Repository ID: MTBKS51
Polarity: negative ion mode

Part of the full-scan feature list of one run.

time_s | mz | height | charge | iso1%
1064 | 137.892 | 2.8e1 | - | -
1064 | 438.339 | 2.7e1 | - | -
1064 | 925.637 | 2.1e1 | - | -
1065 | 723.531 | 6.6e1 | - | -
1065 | 872.628 | 4.1e1 | - | -
1065 | 858.602 | 3.5e1 | - | -
1065 | 943.677 | 3.0e1 | - | -
1065 | 720.470 | 5.2e1 | - | -
1065 | 895.599 | 3.2e1 | - | -
1065 | 517.446 | 3.1e1 | - | -
1066 | 933.663 | 6.0e1 | - | -
1066 | 531.446 | 5.8e1 | - | -
1066 | 549.466 | 5.3e1 | - | -
1066 | 892.629 | 4.7e1 | - | -
1066 | 704.504 | 4.4e1 | - | -
1066 | 872.649 | 3.1e1 | - | -
1066 | 939.641 | 2.6e1 | - | -
1067 | 790.570 | 6.3e1 | - | -
1067 | 737.533 | 5.1e1 | - | -
1067 | 586.436 | 3.9e1 | - | -
1067 | 164.835 | 3.2e1 | - | -
1067 | 953.645 | 4.5e1 | - | -
1068 | 891.604 | 6.6e1 | - | -
1068 | 234.815 | 3.0e1 | - | -
1069 | 199.850 | 5.3e1 | - | -
1070 | 175.832 | 5.1e1 | - | -
1072 | 126.979 | 2.5e1 | - | -
1073 | 286.715 | 4.4e1 | - | -
1073 | 395.611 | 3.9e1 | - | -
1073 | 143.863 | 4.1e1 | - | -
1074 | 279.760 | 6.9e1 | - | -
1074 | 298.735 | 3.7e1 | - | -
1074 | 181.838 | 3.3e1 | - | -
1074 | 129.869 | 3.0e1 | - | -
1075 | 116.927 | 6.5e1 | - | -
1075 | 523.670 | 4.5e1 | - | -
1075 | 243.805 | 4.2e1 | - | -
1075 | 129.874 | 3.2e1 | - | -
1075 | 299.826 | 3.0e1 | - | -
1075 | 130.876 | 2.4e1 | - | -
1075 | 431.667 | 2.0e1 | - | -
1075 | 115.919 | 1.6e1 | - | -
1076 | 207.831 | 5.4e1 | - | -
1076 | 205.841 | 1.8e1 | - | -
1076 | 170.870 | 5.9e1 | - | -
1076 | 252.828 | 4.1e1 | - | -
1076 | 550.661 | 2.3e1 | - | -
1077 | 134.875 | 6.9e1 | - | -
1077 | 136.908 | 6.7e1 | - | -
1077 | 182.856 | 3.1e1 | - | -
1077 | 425.691 | 1.9e1 | - | -
1077 | 100.913 | 1.6e1 | - | -
1077 | 102.912 | 1.3e1 | - | -
1077 | 253.837 | 7.0e1 | - | -
1077 | 138.870 | 5.9e1 | - | -
1077 | 289.797 | 3.7e1 | - | -
1077 | 182.895 | 3.3e1 | - | -
1077 | 145.929 | 3.2e1 | - | -
1077 | 138.906 | 2.7e1 | - | -
1077 | 140.868 | 2.4e1 | - | -
1077 | 647.615 | 1.6e1 | - | -
1077 | 710.589 | 1.3e1 | - | -
1077 | 101.940 | 1.2e1 | - | -
1078 | 209.838 | 2.3e1 | - | -
1078 | 187.873 | 2.1e1 | - | -
1078 | 657.603 | 1.9e1 | - | -
1078 | 771.546 | 1.3e1 | - | -
1078 | 135.902 | 3.6e1 | - | -
1078 | 661.589 | 2.1e1 | - | -
1078 | 114.946 | 1.8e1 | - | -
1078 | 492.711 | 1.8e1 | - | -
1079 | 531.676 | 4.0e1 | - | -
1079 | 174.877 | 3.6e1 | - | -
1079 | 375.784 | 2.0e1 | - | -
1079 | 613.625 | 1.6e1 | - | -
1079 | 352.848 | 3.6e1 | - | -
1079 | 515.681 | 3.4e1 | - | -
1079 | 716.632 | 2.9e1 | - | -
1079 | 443.742 | 2.3e1 | - | -
1079 | 761.590 | 2.2e1 | - | -
1079 | 244.795 | 1.5e1 | - | -
1080 | 217.860 | 6.6e1 | - | -
1080 | 560.680 | 4.3e1 | - | -
1080 | 103.919 | 2.7e1 | - | -
1080 | 677.616 | 2.0e1 | - | -
1080 | 117.931 | 1.9e1 | - | -
1080 | 706.609 | 1.9e1 | - | -
1080 | 369.754 | 1.7e1 | - | -
1080 | 262.858 | 6.2e1 | - | -
1080 | 163.841 | 3.2e1 | - | -
1080 | 410.757 | 1.8e1 | - | -
1080 | 418.788 | 1.8e1 | - | -
1080 | 470.687 | 1.2e1 | - | -
1081 | 453.775 | 4.2e1 | - | -
1081 | 607.634 | 2.5e1 | - | -
1081 | 480.704 | 2.4e1 | - | -
1081 | 605.668 | 2.1e1 | - | -
1081 | 578.685 | 2.0e1 | - | -
1081 | 626.637 | 1.8e1 | - | -
1081 | 192.892 | 1.2e1 | - | -
1082 | 453.780 | 4.3e1 | - | -
1082 | 541.711 | 4.2e1 | - | -
1082 | 145.931 | 3.8e1 | - | -
1082 | 673.615 | 2.1e1 | - | -
1082 | 699.599 | 1.3e1 | - | -
1082 | 488.694 | 1.1e1 | - | -
1083 | 218.864 | 4.3e1 | - | -
1083 | 525.710 | 4.1e1 | - | -
1083 | 521.683 | 2.9e1 | - | -
1083 | 537.706 | 2.5e1 | - | -
1083 | 182.898 | 2.3e1 | - | -
1083 | 467.776 | 1.5e1 | - | -
1083 | 173.870 | 6.7e1 | - | -
1083 | 726.591 | 2.1e1 | - | -
1084 | 435.722 | 2.2e1 | - | -
1084 | 218.868 | 5.5e1 | - | -
1084 | 480.726 | 2.4e1 | - | -
1084 | 578.706 | 2.1e1 | - | -
1084 | 172.828 | 1.8e1 | - | -
1084 | 100.949 | 1.4e1 | - | -
1084 | 625.657 | 1.1e1 | - | -
1085 | 136.911 | 4.4e1 | - | -
1085 | 420.784 | 3.3e1 | - | -
1085 | 560.684 | 3.1e1 | - | -
1085 | 134.871 | 2.1e1 | - | -
1085 | 207.929 | 9.4e0 | - | -
1085 | 324.759 | 2.2e1 | - | -
1085 | 572.683 | 1.9e1 | - | -
1086 | 347.794 | 1.7e1 | - | -
1086 | 395.767 | 1.2e1 | - | -
1086 | 117.935 | 1.1e1 | - | -
1086 | 162.933 | 1.0e1 | - | -
1086 | 743.531 | 9.1e0 | - | -
1086 | 570.714 | 5.1e1 | - | -
1086 | 642.626 | 2.1e1 | - | -
1086 | 706.607 | 1.6e1 | - | -
1087 | 726.562 | 1.4e1 | - | -
1087 | 621.651 | 1.3e1 | - | -
1087 | 502.708 | 1.1e1 | - | -
1087 | 788.596 | 1.0e1 | - | -
1088 | 539.717 | 1.4e1 | - | -
1088 | 299.818 | 1.3e1 | - | -
1088 | 424.778 | 2.9e1 | - | -
1088 | 742.563 | 9.1e0 | - | -
1089 | 137.007 | 4.2e1 | - | -
1089 | 130.884 | 9.1e0 | - | -
1089 | 453.779 | 3.5e1 | - | -
1089 | 416.759 | 1.5e1 | - | -
1089 | 269.815 | 1.2e1 | - | -
1089 | 699.594 | 1.0e1 | - | -
1089 | 443.736 | 9.1e0 | - | -
1090 | 457.757 | 1.5e1 | - | -
1090 | 480.718 | 1.4e1 | - | -
1090 | 558.686 | 1.1e1 | - | -
1090 | 140.870 | 6.1e0 | - | -
1090 | 543.703 | 1.2e1 | - | -
1090 | 163.842 | 8.1e0 | - | -
1090 | 132.867 | 8.1e0 | - | -
1091 | 570.704 | 3.4e1 | - | -
1091 | 196.889 | 8.1e0 | - | -
1091 | 720.572 | 7.1e0 | - | -
1091 | 263.865 | 5.3e1 | - | -
1091 | 183.018 | 1.3e1 | - | -
1091 | 435.720 | 1.3e1 | - | -
1091 | 252.840 | 1.3e1 | - | -
1091 | 118.937 | 6.1e0 | - | -
1092 | 117.933 | 7.1e0 | - | -
1092 | 105.932 | 1.2e1 | - | -
1092 | 539.703 | 1.0e1 | - | -
1092 | 100.952 | 8.1e0 | - | -
1093 | 135.905 | 1.2e1 | - | -
1093 | 207.829 | 1.0e1 | - | -
1093 | 128.928 | 7.1e0 | - | -
1093 | 145.879 | 6.1e0 | - | -
1094 | 541.697 | 1.5e1 | - | -
1094 | 455.780 | 9.1e0 | - | -
1094 | 115.917 | 6.1e0 | - | -
1094 | 469.772 | 2.7e1 | - | -
1094 | 453.777 | 2.2e1 | - | -
1094 | 531.695 | 1.1e1 | - | -
1095 | 570.714 | 2.7e1 | - | -
1095 | 190.927 | 4.9e1 | - | -
1095 | 408.785 | 2.1e1 | - | -
1095 | 535.702 | 1.1e1 | - | -
1096 | 207.835 | 1.3e1 | - | -
1096 | 206.977 | 6.9e0 | - | -
1096 | 105.935 | 8.4e0 | - | -
1097 | 145.926 | 2.4e1 | - | -
1097 | 129.882 | 1.3e1 | - | -
1097 | 480.708 | 9.1e0 | - | -
1097 | 260.857 | 7.1e0 | - | -
1098 | 352.860 | 1.3e1 | - | -
1098 | 646.678 | 8.1e0 | - | -
1099 | 152.899 | 2.1e1 | - | -
1099 | 253.835 | 1.2e1 | - | -
1099 | 566.698 | 9.1e0 | - | -
1099 | 571.706 | 7.5e0 | - | -
1099 | 130.889 | 1.0e1 | - | -
1101 | 116.928 | 1.1e1 | - | -
1101 | 115.918 | 8.1e0 | - | -
1102 | 183.011 | 1.9e1 | - | -
1102 | 640.642 | 1.1e1 | - | -
1102 | 642.658 | 7.1e0 | - | -
1103 | 677.609 | 8.1e0 | - | -
1103 | 194.909 | 7.1e0 | - | -
1103 | 556.698 | 6.1e0 | - | -
1103 | 130.886 | 9.1e0 | - | -
1103 | 172.872 | 6.6e0 | - | -
1104 | 171.875 | 9.1e0 | - | -
1104 | 103.923 | 1.9e1 | - | -
1105 | 335.797 | 6.5e0 | - | -
1105 | 173.870 | 3.9e1 | - | -
1105 | 145.933 | 2.0e1 | - | -
1106 | 159.894 | 9.1e0 | - | -
1106 | 178.977 | 6.1e0 | - | -
1106 | 652.653 | 6.1e0 | - | -
1107 | 217.862 | 3.2e1 | - | -
1108 | 174.880 | 2.3e1 | - | -
1108 | 424.760 | 1.0e1 | - | -
1108 | 159.888 | 6.1e0 | - | -
1108 | 538.677 | 6.1e0 | - | -
1108 | 352.849 | 1.3e1 | - | -
1108 | 136.908 | 9.5e0 | - | -
1108 | 178.844 | 6.1e0 | - | -
1110 | 129.882 | 1.2e1 | - | -
1110 | 134.989 | 9.1e0 | - | -
1110 | 159.893 | 7.1e0 | - | -
1111 | 132.868 | 7.1e0 | - | -
1112 | 190.928 | 3.7e1 | - | -
1112 | 183.013 | 1.6e1 | - | -
1112 | 164.895 | 1.0e1 | - | -
1112 | 116.925 | 1.0e1 | - | -
1112 | 336.836 | 8.5e0 | - | -
1112 | 146.935 | 3.0e1 | - | -
1112 | 218.872 | 2.0e1 | - | -
1113 | 217.860 | 3.0e1 | - | -
1113 | 103.919 | 1.4e1 | - | -
1114 | 137.009 | 5.3e1 | - | -
1114 | 162.984 | 5.5e0 | - | -
1114 | 336.861 | 8.1e0 | - | -
1115 | 101.941 | 9.1e0 | - | -
1115 | 178.974 | 6.1e0 | - | -
1116 | 262.856 | 1.7e1 | - | -
1116 | 134.986 | 9.4e0 | - | -
1117 | 146.938 | 3.1e1 | - | -
1117 | 162.892 | 1.5e1 | - | -
1117 | 105.933 | 8.1e0 | - | -
1117 | 176.847 | 7.1e0 | - | -
1118 | 173.867 | 2.9e1 | - | -
1118 | 146.892 | 8.6e0 | - | -
1118 | 156.898 | 8.2e0 | - | -
1118 | 152.892 | 1.5e1 | - | -
1119 | 525.698 | 6.1e0 | - | -
1120 | 297.830 | 7.1e0 | - | -
1120 | 134.868 | 6.6e0 | - | -
1121 | 217.855 | 1.9e1 | - | -
1121 | 116.930 | 1.1e1 | - | -
1121 | 183.010 | 1.6e1 | - | -
1123 | 173.872 | 2.2e1 | - | -
1125 | 137.007 | 4.2e1 | - | -
1125 | 103.919 | 1.3e1 | - | -
1125 | 206.969 | 1.2e1 | - | -
1125 | 118.991 | 8.1e0 | - | -
1125 | 180.901 | 6.1e0 | - | -
1126 | 134.984 | 1.1e1 | - | -
1126 | 156.892 | 1.1e1 | - | -
1126 | 160.886 | 1.0e1 | - | -
1126 | 115.922 | 7.1e0 | - | -
1127 | 174.883 | 7.4e0 | - | -
1127 | 263.863 | 1.8e1 | - | -
1128 | 453.763 | 5.5e0 | - | -
1129 | 116.927 | 1.2e1 | - | -
1129 | 162.982 | 1.0e1 | - | -
1129 | 160.890 | 9.1e0 | - | -
1130 | 173.867 | 2.0e1 | - | -
1130 | 252.828 | 8.6e0 | - | -
1130 | 206.975 | 8.1e0 | - | -
1130 | 190.925 | 2.0e1 | - | -
1131 | 102.950 | 3.3e1 | - | -
1131 | 336.846 | 8.1e0 | - | -
1132 | 387.791 | 6.6e0 | - | -
1133 | 263.869 | 1.8e1 | - | -
1133 | 105.932 | 5.9e0 | - | -
1134 | 173.872 | 2.0e1 | - | -
1135 | 146.896 | 8.1e0 | - | -
1135 | 100.935 | 8.1e0 | - | -
1136 | 101.942 | 9.6e0 | - | -
1137 | 183.011 | 1.5e1 | - | -
1137 | 103.923 | 1.1e1 | - | -
1137 | 171.878 | 6.1e0 | - | -
1137 | 307.857 | 1.3e1 | - | -
1138 | 178.978 | 8.1e0 | - | -
1139 | 190.927 | 2.5e1 | - | -
1139 | 183.013 | 1.9e1 | - | -
1140 | 158.897 | 9.1e0 | - | -
1140 | 159.890 | 8.1e0 | - | -
1141 | 152.895 | 1.3e1 | - | -
1142 | 134.986 | 1.1e1 | - | -
1142 | 137.009 | 4.8e1 | - | -
1142 | 190.927 | 2.5e1 | - | -
1142 | 145.930 | 8.3e0 | - | -
1143 | 190.922 | 1.9e1 | - | -
1143 | 174.880 | 8.1e0 | - | -
1143 | 178.978 | 7.7e0 | - | -
1144 | 103.922 | 1.3e1 | - | -
1144 | 146.939 | 2.2e1 | - | -
1146 | 162.985 | 1.0e1 | - | -
1146 | 116.927 | 9.5e0 | - | -
1149 | 173.868 | 1.6e1 | - | -
1149 | 174.875 | 7.9e0 | - | -
1149 | 103.918 | 1.4e1 | - | -
1149 | 207.922 | 7.1e0 | - | -
1150 | 137.006 | 4.2e1 | - | -
1152 | 134.991 | 9.2e0 | - | -
1152 | 161.891 | 6.1e0 | - | -
1152 | 146.938 | 2.2e1 | - | -
1152 | 159.893 | 1.1e1 | - | -
1152 | 160.895 | 1.0e1 | - | -
1152 | 145.932 | 9.1e0 | - | -
1153 | 150.911 | 6.1e0 | - | -
1155 | 173.871 | 2.5e1 | - | -
1155 | 162.980 | 1.0e1 | - | -
1156 | 134.984 | 9.1e0 | - | -
1156 | 136.867 | 6.1e0 | - | -
1157 | 174.874 | 1.1e1 | - | -
1157 | 100.937 | 6.1e0 | - | -
1157 | 178.981 | 6.1e0 | - | -
1158 | 307.847 | 1.3e1 | - | -
1158 | 152.895 | 1.0e1 | - | -
1158 | 129.883 | 6.0e0 | - | -
1158 | 116.929 | 1.2e1 | - | -
1159 | 183.015 | 1.6e1 | - | -
1159 | 103.921 | 1.3e1 | - | -
1160 | 137.006 | 3.8e1 | - | -
1160 | 162.893 | 1.0e1 | - | -
1162 | 218.867 | 1.0e1 | - | -
1165 | 322.848 | 6.1e0 | - | -
1166 | 134.988 | 1.0e1 | - | -
1166 | 152.898 | 8.1e0 | - | -
